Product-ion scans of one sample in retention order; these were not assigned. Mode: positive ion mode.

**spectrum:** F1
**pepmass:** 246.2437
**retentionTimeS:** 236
# Product m/z;RelativeIntensity
88.0705;4.56
97.9348;4.40
99.0790;4.56
123.0798;3.30
163.0151;5.19
165.0678;3.93
167.0132;3.93
173.0122;3.30
175.0003;5.98
210.0120;3.46
221.0319;5.19
223.0089;3.62
246.2441;100.00

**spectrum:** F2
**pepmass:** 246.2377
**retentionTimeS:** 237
# Product m/z;RelativeIntensity
82.9436;5.70
85.1021;8.83
102.0936;6.84
165.0085;8.26
184.9850;10.54
185.0780;8.26
221.0558;7.41
246.2412;100.00

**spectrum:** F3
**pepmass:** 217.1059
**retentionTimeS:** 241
# Product m/z;RelativeIntensity
123.0810;3.06
132.0260;2.48
133.0959;2.64
146.9884;2.56
174.9830;2.89
181.0650;2.48
190.0051;2.89
193.0089;10.33
195.0023;2.56
201.0274;3.80
201.1084;2.56
204.0665;3.22
211.0134;6.12
217.1050;100.00

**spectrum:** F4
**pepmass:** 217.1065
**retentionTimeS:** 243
# Product m/z;RelativeIntensity
99.0487;7.79
102.9644;8.47
148.0040;11.52
155.0016;13.22
183.9308;6.10
187.0602;8.47
189.0415;10.85
190.0209;8.81
192.9930;5.42
195.9818;10.85
217.1030;100.00

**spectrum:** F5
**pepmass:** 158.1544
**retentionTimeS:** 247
# Product m/z;RelativeIntensity
84.0525;6.23
101.9424;4.68
102.0928;8.05
134.0218;7.01
135.9652;4.16
139.0775;8.05
140.0252;6.49
143.0312;6.23
155.0236;7.01
156.0828;8.57
158.1557;100.00

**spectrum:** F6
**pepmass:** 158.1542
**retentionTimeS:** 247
# Product m/z;RelativeIntensity
97.0645;7.46
102.0918;22.99
112.0254;11.05
120.0210;8.06
128.0180;9.25
128.9473;6.57
133.0342;7.76
135.9616;9.85
141.0872;6.87
145.0519;8.65
146.0239;12.54
146.0838;9.55
147.0322;8.36
158.1568;100.00

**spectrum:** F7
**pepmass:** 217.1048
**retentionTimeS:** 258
# Product m/z;RelativeIntensity
132.9981;6.11
143.0294;9.00
153.0469;8.68
165.0021;8.68
171.0059;6.75
174.9722;8.68
176.0324;10.61
184.0903;8.04
192.9834;5.15
211.0054;5.79
217.1030;100.00

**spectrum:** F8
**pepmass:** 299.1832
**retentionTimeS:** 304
# Product m/z;RelativeIntensity
99.9859;6.95
111.1231;7.41
113.9784;6.71
205.0821;7.41
223.0789;8.33
235.0838;4.63
238.9279;4.63
239.2292;5.55
247.0464;4.63
253.1764;19.45
259.0112;5.09
283.2112;5.33
297.0175;4.63
299.1832;100.00

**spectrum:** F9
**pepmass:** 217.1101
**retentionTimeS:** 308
# Product m/z;RelativeIntensity
90.9690;8.29
146.9939;6.85
147.1175;10.28
158.0107;4.57
174.9938;12.00
175.1250;7.14
176.0507;6.85
188.9925;5.43
193.9332;5.14
194.0457;6.29
211.0179;11.71
217.1063;100.00

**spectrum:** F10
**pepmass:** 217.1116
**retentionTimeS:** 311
# Product m/z;RelativeIntensity
89.0569;59.47
122.0302;59.47
128.9848;67.55
137.9802;89.15
145.0768;70.27
146.9957;51.33
148.9991;100.00
158.0109;48.64
160.0426;89.15
185.0217;51.33
206.1054;67.55

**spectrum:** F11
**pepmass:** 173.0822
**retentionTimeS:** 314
# Product m/z;RelativeIntensity
95.0841;64.52
126.1290;61.28
131.9260;51.61
143.0240;100.00
149.9386;70.95

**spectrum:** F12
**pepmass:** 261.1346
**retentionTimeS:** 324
# Product m/z;RelativeIntensity
130.9987;34.70
146.9935;53.08
155.1107;40.83
157.0074;69.39
187.0585;38.79
201.0718;36.74
221.0453;61.21
223.0469;100.00
225.1454;32.65
247.0831;42.85
250.0030;32.65

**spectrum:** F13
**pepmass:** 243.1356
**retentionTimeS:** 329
# Product m/z;RelativeIntensity
180.0756;5.51
186.0124;4.51
188.0882;8.02
199.0728;6.27
209.0345;12.54
215.0531;7.02
221.0187;6.27
230.9518;5.51
230.9798;8.02
243.1380;100.00

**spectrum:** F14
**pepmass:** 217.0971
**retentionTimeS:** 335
# Product m/z;RelativeIntensity
145.9871;83.82
146.9967;51.36
156.0291;100.00
157.0092;70.30
174.9938;48.67
179.0036;51.36
183.0320;97.34
191.1326;67.59
192.9320;48.67
192.9933;83.82
204.1074;43.24
211.0084;51.36

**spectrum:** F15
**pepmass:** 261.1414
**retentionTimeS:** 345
# Product m/z;RelativeIntensity
85.0494;56.77
131.0015;59.44
135.0374;56.77
179.0395;89.19
179.0882;62.17
183.0199;64.90
223.0889;100.00

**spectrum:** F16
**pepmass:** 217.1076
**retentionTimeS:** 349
# Product m/z;RelativeIntensity
99.0408;66.69
100.9914;58.99
128.9869;89.75
146.0561;71.84
151.9428;58.99
172.9879;82.08
175.0148;82.08
188.0052;48.74
195.0216;46.17
206.1144;100.00

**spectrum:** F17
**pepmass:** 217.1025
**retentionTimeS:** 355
# Product m/z;RelativeIntensity
106.0235;5.03
120.0809;6.15
146.9982;7.26
149.0129;12.01
152.1059;5.03
167.0230;6.15
170.9111;6.15
189.9961;10.89
199.0932;6.70
217.1052;100.00

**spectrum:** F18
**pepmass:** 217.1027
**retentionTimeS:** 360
# Product m/z;RelativeIntensity
81.0678;9.81
82.0268;8.59
87.0429;6.75
122.9765;7.67
128.9875;5.83
131.0034;8.89
132.0664;8.28
151.9401;6.44
177.1666;10.74
179.9582;6.44
192.9887;9.81
206.8813;5.83
210.0127;8.59
217.1044;100.00

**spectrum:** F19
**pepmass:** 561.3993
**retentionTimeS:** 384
# Product m/z;RelativeIntensity
161.0092;7.18
176.0358;9.74
189.9755;8.20
310.3187;12.30
377.0527;8.72
428.9761;11.54
461.4548;6.92
468.5657;8.46
491.4001;6.67
529.9944;7.43
531.0571;7.69
546.3005;7.95
559.4625;8.20
561.4019;100.00

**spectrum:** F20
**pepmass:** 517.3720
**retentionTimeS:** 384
# Product m/z;RelativeIntensity
158.9990;6.20
184.0747;6.49
185.0138;6.49
197.0947;7.08
257.0708;6.79
278.8934;6.20
292.9427;5.90
329.0228;6.49
345.7307;5.90
352.0209;11.21
377.0832;6.49
420.5114;6.20
477.0533;9.44
517.3694;100.00

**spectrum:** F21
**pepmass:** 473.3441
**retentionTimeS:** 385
# Product m/z;RelativeIntensity
123.0497;5.08
146.9790;4.85
176.0093;7.39
209.0756;6.01
234.1599;6.46
261.0379;4.85
316.0287;5.31
317.1533;4.85
355.2117;7.86
379.2700;5.54
408.0479;5.31
439.0652;5.08
470.2812;5.77
473.3488;100.00

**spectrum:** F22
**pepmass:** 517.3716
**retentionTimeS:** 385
# Product m/z;RelativeIntensity
146.0612;6.91
148.1223;7.81
167.0701;6.60
221.1415;6.91
223.0621;7.21
316.2093;7.21
320.9937;7.21
385.1597;9.31
427.0404;6.91
466.0955;9.01
482.2591;8.71
487.0424;12.01
515.4274;9.91
517.3757;100.00

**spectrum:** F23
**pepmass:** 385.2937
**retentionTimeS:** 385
# Product m/z;RelativeIntensity
146.1135;6.01
169.1619;10.13
208.9616;7.91
275.0135;16.46
279.0697;6.96
285.0138;7.28
324.1722;8.23
335.0145;7.28
357.0020;8.86
365.0151;5.70
367.3279;6.01
378.3441;5.38
383.2813;5.06
385.2957;100.00

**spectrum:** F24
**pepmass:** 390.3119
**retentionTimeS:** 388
# Product m/z;RelativeIntensity
167.0193;5.43
175.0210;9.14
177.0028;5.43
196.9634;5.43
215.8962;5.43
227.9160;7.41
280.9852;5.68
289.0056;5.43
295.0532;5.93
301.1284;6.42
306.0117;5.68
333.1653;7.16
371.0566;6.17
390.3098;100.00

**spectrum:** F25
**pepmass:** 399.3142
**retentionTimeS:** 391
# Product m/z;RelativeIntensity
83.0835;5.57
133.9715;7.43
184.0676;8.05
268.1291;7.12
273.9491;6.81
316.9297;11.15
362.9336;7.12
363.0401;7.74
376.0033;9.29
376.9974;10.22
384.2333;8.67
397.2591;7.12
397.3108;13.32
399.3122;100.00

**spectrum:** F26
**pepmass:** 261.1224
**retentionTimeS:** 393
# Product m/z;RelativeIntensity
149.0116;100.00
163.1119;82.15
189.0520;57.15
191.0831;67.85
214.9839;82.15
222.0051;75.00

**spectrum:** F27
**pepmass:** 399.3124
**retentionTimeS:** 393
# Product m/z;RelativeIntensity
83.0890;6.85
149.0127;7.19
175.0640;8.56
177.1313;7.53
218.9119;10.61
226.9942;10.27
239.2385;9.59
250.0573;9.59
288.9348;10.96
329.1962;8.22
350.0083;8.91
360.9831;9.59
376.9932;7.88
399.3080;100.00

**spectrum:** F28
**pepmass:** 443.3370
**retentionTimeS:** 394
# Product m/z;RelativeIntensity
108.0490;78.36
132.9967;72.96
155.0088;100.00
160.9239;54.02
177.0047;43.23
181.0484;64.87
268.1233;67.57
274.9771;59.47
312.9218;51.32
359.2412;51.32
386.0388;54.02
388.8904;67.57
405.0089;45.93
407.4318;45.93

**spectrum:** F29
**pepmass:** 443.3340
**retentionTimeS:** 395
# Product m/z;RelativeIntensity
145.0542;7.16
177.1649;5.25
203.0613;7.87
243.9829;6.68
314.2358;5.49
357.6885;7.40
376.9836;5.49
377.0182;10.98
383.0076;5.73
395.9226;6.20
438.9760;6.68
441.2130;5.97
441.2816;6.20
443.3386;100.00

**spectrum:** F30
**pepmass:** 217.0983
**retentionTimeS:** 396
# Product m/z;RelativeIntensity
97.0664;63.99
100.0828;63.99
151.9377;80.03
189.0350;72.01
193.0049;100.00
211.0676;88.05
215.0866;63.99

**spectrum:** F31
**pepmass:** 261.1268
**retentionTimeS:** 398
# Product m/z;RelativeIntensity
131.0733;55.82
144.9367;100.00
151.0878;48.84
152.9799;74.45
159.0346;41.88
236.9669;83.76
239.0444;39.55

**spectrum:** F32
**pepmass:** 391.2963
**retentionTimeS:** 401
# Product m/z;RelativeIntensity
130.9971;8.42
151.0983;5.61
158.0621;5.61
172.1036;6.38
179.0273;8.16
195.1221;6.88
221.0025;6.38
252.9913;5.36
271.2016;7.91
276.0066;7.91
361.1457;5.36
369.2905;11.22
377.3338;5.61
391.2906;100.00

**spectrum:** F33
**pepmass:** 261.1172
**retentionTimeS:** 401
# Product m/z;RelativeIntensity
102.9740;51.61
121.0651;100.00
137.1094;51.61
181.0417;77.41
219.1778;64.51
223.0443;67.72
243.1665;64.51

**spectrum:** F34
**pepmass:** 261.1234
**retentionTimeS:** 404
# Product m/z;RelativeIntensity
100.9868;75.66
129.0541;62.17
173.1054;78.38
177.0421;64.85
224.9916;100.00

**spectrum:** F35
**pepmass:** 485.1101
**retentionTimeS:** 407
# Product m/z;RelativeIntensity
171.1046;5.68
213.0838;8.41
226.0440;6.14
239.0293;6.37
250.1566;6.14
262.8626;5.45
287.0581;7.04
288.9998;6.82
299.0501;5.91
305.1307;5.91
385.2299;5.91
440.0106;6.59
469.1720;6.14
485.1120;100.00

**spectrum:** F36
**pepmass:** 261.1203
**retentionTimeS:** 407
# Product m/z;RelativeIntensity
128.1126;83.89
153.0553;51.61
185.0801;90.31
241.1431;100.00
245.0985;61.30

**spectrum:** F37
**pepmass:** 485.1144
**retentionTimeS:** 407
# Product m/z;RelativeIntensity
157.0661;4.57
163.0636;3.52
189.1582;4.22
209.0260;4.75
225.0399;8.61
225.0663;5.10
285.0400;5.27
285.1466;4.57
313.2684;3.87
345.0534;4.04
470.3941;4.22
482.2177;4.75
483.4063;4.57
485.1169;100.00

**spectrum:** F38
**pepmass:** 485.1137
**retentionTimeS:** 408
# Product m/z;RelativeIntensity
83.0332;6.85
132.9877;6.38
146.0749;8.04
195.0864;5.44
199.9950;8.98
208.0397;4.97
226.0465;5.44
228.0493;6.38
250.9574;8.04
300.0828;6.15
301.0779;6.15
344.9787;5.44
421.0214;6.85
485.1093;100.00

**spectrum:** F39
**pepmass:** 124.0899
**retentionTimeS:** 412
# Product m/z;RelativeIntensity
84.0576;4.47
124.0869;100.00

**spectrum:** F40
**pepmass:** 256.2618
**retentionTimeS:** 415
# Product m/z;RelativeIntensity
81.0706;6.50
102.0911;4.00
109.1051;10.25
120.0822;7.75
129.0451;4.50
139.1177;4.00
161.0617;7.00
168.0828;4.50
183.0074;6.75
186.9882;7.75
208.9286;4.75
218.0971;6.50
239.1351;4.75
256.2653;100.00

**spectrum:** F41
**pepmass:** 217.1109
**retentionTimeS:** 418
# Product m/z;RelativeIntensity
110.9835;35.73
135.9266;33.92
156.0697;44.63
169.0033;39.29
170.9859;100.00
191.0805;39.29
199.1183;46.44
211.0190;48.22

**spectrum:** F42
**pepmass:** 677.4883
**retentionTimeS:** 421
# Product m/z;RelativeIntensity
95.0879;10.51
184.0744;7.32
331.0721;7.01
380.9454;12.10
441.1960;7.01
449.3264;8.92
504.2406;8.28
556.4260;7.32
558.1443;7.96
581.2414;9.88
594.5605;7.32
674.6378;7.32
675.3449;7.64
677.4830;100.00

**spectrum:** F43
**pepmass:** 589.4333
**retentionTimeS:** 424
# Product m/z;RelativeIntensity
198.1877;9.24
249.9348;7.26
271.0867;9.57
306.9407;8.25
327.3370;7.59
353.3003;7.26
384.3301;9.57
406.0576;7.59
411.3690;16.17
461.2700;7.92
472.5393;8.91
503.0288;8.58
586.0482;8.25
589.4327;100.00

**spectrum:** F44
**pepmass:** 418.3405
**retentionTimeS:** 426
# Product m/z;RelativeIntensity
203.1416;10.82
239.1470;5.25
245.9380;5.57
291.2239;8.53
383.1390;6.23
415.3582;6.88
416.3165;9.51
418.3423;100.00

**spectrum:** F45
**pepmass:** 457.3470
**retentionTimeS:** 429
# Product m/z;RelativeIntensity
140.0426;88.04
191.1311;88.04
192.1478;80.03
225.0554;96.04
225.1702;80.03
257.1403;80.03
267.0866;64.03
290.0047;80.03
328.9879;100.00
372.2411;64.03
405.4510;84.04
455.3364;76.03

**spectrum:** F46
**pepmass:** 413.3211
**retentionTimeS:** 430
# Product m/z;RelativeIntensity
97.0930;6.75
134.9628;9.81
138.9637;5.83
213.0033;7.36
235.0873;7.06
253.0713;6.13
278.1924;6.75
282.0424;8.89
283.2568;6.75
332.9977;7.67
337.2028;7.67
396.4142;9.20
396.4398;14.72
413.3205;100.00

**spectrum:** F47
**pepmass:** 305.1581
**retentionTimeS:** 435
# Product m/z;RelativeIntensity
85.1011;11.42
121.0647;6.92
216.1727;7.27
243.8929;9.00
262.9096;5.88
305.1571;100.00

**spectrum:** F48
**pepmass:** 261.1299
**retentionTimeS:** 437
# Product m/z;RelativeIntensity
144.0782;9.55
180.9757;4.78
261.1297;100.00

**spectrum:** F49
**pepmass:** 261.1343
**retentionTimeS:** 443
# Product m/z;RelativeIntensity
144.0793;3.82
148.1200;5.15
161.0076;3.82
164.9202;3.16
174.8791;3.66
241.9800;4.65
261.1308;100.00

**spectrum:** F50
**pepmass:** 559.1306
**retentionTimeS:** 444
# Product m/z;RelativeIntensity
101.0618;2.86
184.0765;4.35
210.0116;3.48
225.0585;3.23
287.0059;2.98
300.0643;2.98
371.1014;3.60
373.1020;9.19
374.0990;5.84
376.0469;3.73
381.0304;3.60
556.3999;2.98
557.1037;4.97
559.1301;100.00

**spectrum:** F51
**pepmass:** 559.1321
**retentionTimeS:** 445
# Product m/z;RelativeIntensity
205.0234;2.82
223.0640;6.28
225.0623;4.55
226.0432;3.27
282.2928;2.46
301.2113;2.82
357.0750;2.28
373.0784;2.28
373.1110;2.28
404.9231;2.73
453.0257;2.28
468.3824;2.64
494.0441;2.46
559.1318;100.00

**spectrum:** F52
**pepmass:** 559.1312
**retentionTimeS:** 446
# Product m/z;RelativeIntensity
87.0486;2.70
123.0409;3.50
212.9992;3.00
225.0459;4.61
225.0633;6.11
240.9841;2.80
300.0598;4.80
357.0751;3.00
369.1898;2.60
371.0983;3.80
373.1046;11.01
374.1069;3.70
379.3275;2.70
559.1336;100.00

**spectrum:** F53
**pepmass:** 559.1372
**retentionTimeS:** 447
# Product m/z;RelativeIntensity
125.0159;4.86
130.9995;3.89
147.0917;5.35
157.0987;5.51
251.0947;3.89
278.1306;4.38
308.0634;4.70
310.1734;5.35
344.0173;4.54
354.3236;4.70
357.0758;7.29
372.1126;6.97
541.3626;4.21
559.1324;100.00

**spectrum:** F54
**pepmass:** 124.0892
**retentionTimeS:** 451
# Product m/z;RelativeIntensity
84.0438;6.73
107.0594;5.51
124.0875;100.00

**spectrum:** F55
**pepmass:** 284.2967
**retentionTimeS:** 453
# Product m/z;RelativeIntensity
80.9471;5.06
83.0851;3.18
88.0764;11.61
109.1005;5.62
165.0188;5.06
165.1718;6.37
177.1417;3.74
224.0009;3.00
229.0960;3.93
247.2418;4.87
261.8880;5.24
261.9833;4.68
282.2751;3.18
284.2947;100.00

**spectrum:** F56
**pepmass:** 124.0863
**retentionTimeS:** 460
# Product m/z;RelativeIntensity
123.0470;5.36
123.0901;16.32
124.0865;100.00

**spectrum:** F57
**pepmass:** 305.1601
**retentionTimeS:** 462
# Product m/z;RelativeIntensity
144.1066;3.48
202.0670;4.25
234.8777;3.09
245.1178;3.67
250.0649;5.40
263.0138;4.82
282.0538;4.25
303.1460;10.23
305.1580;100.00

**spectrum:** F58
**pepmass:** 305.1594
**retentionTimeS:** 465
# Product m/z;RelativeIntensity
128.9529;5.18
168.0021;4.66
168.1004;4.66
223.1126;5.96
237.1605;4.14
305.1591;100.00

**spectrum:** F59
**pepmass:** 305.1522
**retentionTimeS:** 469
# Product m/z;RelativeIntensity
85.1001;4.98
115.9532;4.57
125.0983;4.98
139.0591;10.79
218.0119;3.94
219.0709;7.47
303.0896;4.15
303.2276;3.53
305.1562;100.00

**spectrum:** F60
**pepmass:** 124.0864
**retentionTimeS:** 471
# Product m/z;RelativeIntensity
84.0569;4.24
124.0877;100.00

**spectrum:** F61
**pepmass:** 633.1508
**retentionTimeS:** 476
# Product m/z;RelativeIntensity
223.0677;9.26
225.0474;5.13
227.0394;7.41
282.2092;5.13
299.0695;9.69
300.0555;5.55
301.0643;7.12
356.0748;7.69
372.1089;10.11
373.1031;5.98
431.0806;6.56
538.3853;4.99
631.5706;16.38
633.1513;100.00

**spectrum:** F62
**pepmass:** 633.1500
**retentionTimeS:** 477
# Product m/z;RelativeIntensity
223.0636;4.07
225.0537;2.96
228.0383;2.59
229.0063;2.53
298.0848;2.83
299.0613;2.53
301.0606;3.27
357.0674;2.77
372.1082;2.46
373.1072;8.50
447.1196;3.02
631.5728;5.91
631.6118;3.20
633.1489;100.00

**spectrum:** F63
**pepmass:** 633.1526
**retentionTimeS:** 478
# Product m/z;RelativeIntensity
223.0586;2.93
225.0614;4.32
298.1860;2.79
299.0750;2.66
300.0662;2.33
357.0630;4.46
358.0683;3.33
371.1007;2.40
372.1025;3.66
373.0993;4.53
374.1024;6.79
447.1163;3.92
631.5721;3.79
633.1539;100.00

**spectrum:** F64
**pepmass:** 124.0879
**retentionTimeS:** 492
# Product m/z;RelativeIntensity
83.0624;3.30
85.0389;3.58
116.9668;4.73
124.0867;100.00

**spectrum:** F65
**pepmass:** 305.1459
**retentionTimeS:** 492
# Product m/z;RelativeIntensity
146.9817;100.00
200.8572;38.31
202.0669;40.43
303.1192;48.95
303.1976;46.81

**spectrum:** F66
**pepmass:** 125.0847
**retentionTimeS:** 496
# Product m/z;RelativeIntensity
83.0586;15.17
107.0611;22.17
115.9590;10.89
116.9716;7.39
125.0840;100.00

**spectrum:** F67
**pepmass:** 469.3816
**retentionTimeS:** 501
# Product m/z;RelativeIntensity
135.0026;6.85
162.9124;8.56
193.0029;10.27
327.2625;7.19
328.2009;7.53
341.9400;7.88
358.9215;7.88
389.8308;10.27
407.2047;8.56
424.7202;7.53
466.4498;8.22
466.5377;30.47
467.5446;15.06
469.3865;100.00

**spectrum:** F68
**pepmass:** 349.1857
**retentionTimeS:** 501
# Product m/z;RelativeIntensity
101.0595;5.15
132.9874;9.07
190.8956;6.62
239.1136;4.90
281.2606;6.62
308.1381;5.39
347.1850;7.84
349.1805;100.00

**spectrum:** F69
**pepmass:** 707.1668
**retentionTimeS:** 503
# Product m/z;RelativeIntensity
228.0426;7.72
284.8071;7.12
342.7711;6.51
357.0728;6.91
371.1083;6.71
371.8362;6.91
372.0967;7.72
373.0894;7.72
377.3578;7.32
427.0115;6.91
704.2192;6.51
705.2614;6.30
705.4575;6.91
707.1697;100.00

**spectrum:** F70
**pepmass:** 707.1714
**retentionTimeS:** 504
# Product m/z;RelativeIntensity
225.0554;6.02
226.0448;4.08
227.0468;3.77
246.0741;3.47
299.0532;3.98
357.0643;3.26
359.3817;3.36
372.1056;6.93
373.1225;5.10
374.1016;4.49
424.3626;3.36
431.0969;3.26
447.1196;7.34
707.1700;100.00

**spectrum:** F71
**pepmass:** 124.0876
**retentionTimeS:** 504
# Product m/z;RelativeIntensity
97.0996;2.88
124.0865;100.00

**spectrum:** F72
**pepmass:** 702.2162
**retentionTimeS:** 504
# Product m/z;RelativeIntensity
167.0599;28.91
223.0565;40.97
225.0423;27.71
281.0549;39.77
285.0152;30.71
287.0201;25.90
297.0818;38.55
299.0638;61.43
355.0706;100.00
359.0291;31.93
371.0987;97.61
445.1244;72.27
446.1161;41.58
447.1160;34.33

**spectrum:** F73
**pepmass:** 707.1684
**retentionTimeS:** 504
# Product m/z;RelativeIntensity
226.0730;3.58
227.0382;3.14
281.0533;2.79
297.0841;2.88
299.0661;3.84
300.0616;2.97
356.0648;3.67
357.0779;3.40
371.0963;2.88
373.0952;3.93
446.1221;4.01
447.1146;3.84
705.6241;3.40
707.1710;100.00

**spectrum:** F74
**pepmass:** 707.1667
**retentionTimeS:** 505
# Product m/z;RelativeIntensity
215.1496;3.33
225.0629;5.61
226.0390;5.20
286.0093;6.24
371.1011;5.72
373.1081;6.86
431.0878;4.16
447.1186;3.64
521.1297;3.85
704.5536;5.09
704.6155;3.95
705.4695;3.85
705.5037;3.33
707.1692;100.00

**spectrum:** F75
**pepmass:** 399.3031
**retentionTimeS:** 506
# Product m/z;RelativeIntensity
115.9650;39.67
134.9968;25.40
157.0697;34.93
234.9570;38.08
244.0799;36.50
264.2535;41.27
270.9849;53.95
273.8569;30.16
276.0681;34.93
334.9006;34.93
334.9564;30.16
335.8266;31.74
342.1846;33.33
397.2935;100.00

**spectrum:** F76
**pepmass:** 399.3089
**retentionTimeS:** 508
# Product m/z;RelativeIntensity
148.9681;6.58
209.0756;5.92
213.1219;5.26
221.1126;5.26
282.2780;6.25
294.8898;5.92
335.0734;7.89
353.9290;7.24
363.2747;5.59
381.3169;6.25
397.1671;6.58
397.3052;5.26
397.3307;7.57
399.3052;100.00

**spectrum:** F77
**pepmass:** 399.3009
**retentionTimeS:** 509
# Product m/z;RelativeIntensity
249.1083;42.88
271.9353;50.00
294.8911;39.31
302.8009;100.00
351.8093;42.88
352.8321;51.79
356.2977;35.74
370.8813;41.10
377.9999;39.31
378.2535;41.10
378.9948;33.95
387.0165;33.95
397.2918;37.52
397.3417;48.21

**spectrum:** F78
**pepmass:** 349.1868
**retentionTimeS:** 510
# Product m/z;RelativeIntensity
82.0747;3.44
122.0585;3.44
160.1164;3.82
177.9983;3.63
185.0071;3.63
237.1403;4.02
347.1697;5.93
349.1831;100.00

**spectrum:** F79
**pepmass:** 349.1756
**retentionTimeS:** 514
# Product m/z;RelativeIntensity
136.9104;55.16
194.1071;75.88
222.1069;55.16
232.0695;100.00
282.2758;86.20
287.8713;72.40
312.1274;75.88
347.1920;62.08

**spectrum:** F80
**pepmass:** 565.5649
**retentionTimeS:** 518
# Product m/z;RelativeIntensity
124.1203;9.36
281.2950;42.14
282.2800;59.18
283.2819;15.72
299.3073;38.79
306.1778;9.03
309.3265;9.03
310.3110;100.00
311.3167;11.71
493.6801;9.36
548.5436;11.04
562.5695;73.58
563.5678;34.79
565.5607;79.93

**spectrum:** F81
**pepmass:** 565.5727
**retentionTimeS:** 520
# Product m/z;RelativeIntensity
217.0800;5.11
281.2964;36.79
282.2796;69.82
283.2566;5.94
299.3006;6.76
300.3034;5.44
309.3390;10.72
310.3102;100.00
311.3149;8.25
327.3367;13.87
562.5642;19.47
563.3763;5.61
563.5663;15.52
565.5721;67.68

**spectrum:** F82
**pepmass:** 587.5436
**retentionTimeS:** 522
# Product m/z;RelativeIntensity
81.0697;65.86
158.9597;60.95
211.0958;51.21
272.9506;100.00
305.1394;60.95
321.2386;51.21
345.0424;68.29
413.9704;51.21
437.7757;53.67
444.8205;58.52
535.3552;73.14
579.8207;63.43
585.3115;58.52
586.0154;60.95

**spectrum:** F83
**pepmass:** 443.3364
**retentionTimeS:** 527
# Product m/z;RelativeIntensity
133.0973;6.25
139.0693;7.67
161.1273;8.52
203.0464;6.82
227.0872;6.54
236.9756;8.52
267.0881;6.25
315.1257;5.11
319.0518;5.97
383.1899;5.11
440.8587;10.51
441.1942;6.25
441.3083;21.59
443.3322;100.00

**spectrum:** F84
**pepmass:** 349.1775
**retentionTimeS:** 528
# Product m/z;RelativeIntensity
246.1141;100.00
328.0247;92.59
347.1397;62.93
347.1728;81.47

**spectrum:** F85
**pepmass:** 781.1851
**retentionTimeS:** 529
# Product m/z;RelativeIntensity
124.9427;7.53
156.0795;7.79
287.0044;11.17
352.2462;7.53
374.3221;8.57
415.0412;8.83
430.0874;8.57
448.1287;8.31
468.2405;9.35
491.7651;8.83
505.3258;7.53
730.9875;8.57
777.5468;10.91
781.1906;100.00

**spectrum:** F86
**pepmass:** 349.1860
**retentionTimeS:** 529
# Product m/z;RelativeIntensity
123.0805;5.96
349.1830;100.00

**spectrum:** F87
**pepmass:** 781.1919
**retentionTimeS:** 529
# Product m/z;RelativeIntensity
133.0989;5.28
159.1345;4.79
215.1678;5.28
223.0600;4.79
249.0659;4.95
274.9355;4.95
297.0886;5.61
357.0745;12.05
371.1035;8.91
372.1066;16.00
403.7312;5.28
447.1126;5.44
554.3671;5.44
781.1905;100.00

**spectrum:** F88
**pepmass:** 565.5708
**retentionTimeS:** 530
# Product m/z;RelativeIntensity
184.8904;6.02
281.2940;26.00
282.2787;71.00
283.2858;18.47
299.3108;22.99
300.3051;9.17
309.3288;20.52
310.3118;86.04
311.3138;16.28
327.3394;11.90
328.3425;6.98
562.5630;26.95
563.5643;16.00
565.5689;100.00

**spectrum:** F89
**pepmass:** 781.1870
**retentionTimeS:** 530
# Product m/z;RelativeIntensity
115.0752;8.60
121.1015;7.24
225.0639;7.46
227.0409;11.99
248.1706;7.24
300.0604;7.92
302.0565;11.08
371.0986;13.81
372.1000;7.24
374.2281;7.69
446.1213;11.31
689.5301;7.24
778.5218;7.69
781.1896;100.00

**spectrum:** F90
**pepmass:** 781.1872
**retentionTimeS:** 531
# Product m/z;RelativeIntensity
167.0527;7.54
211.1446;6.65
225.0565;6.43
299.0645;14.20
342.7671;7.10
360.0229;8.65
372.0901;14.20
373.0940;8.20
429.0919;6.65
471.8353;6.87
641.4398;6.87
742.5161;6.65
749.6880;7.10
781.1849;100.00

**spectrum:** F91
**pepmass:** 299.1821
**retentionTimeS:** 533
# Product m/z;RelativeIntensity
173.0632;11.24
184.8880;5.47
211.0819;5.19
241.0477;4.61
253.1731;24.21
269.0345;5.47
280.1937;4.61
282.1177;7.78
282.1678;7.50
297.2427;6.92
299.1819;100.00

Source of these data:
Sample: blank or medium control
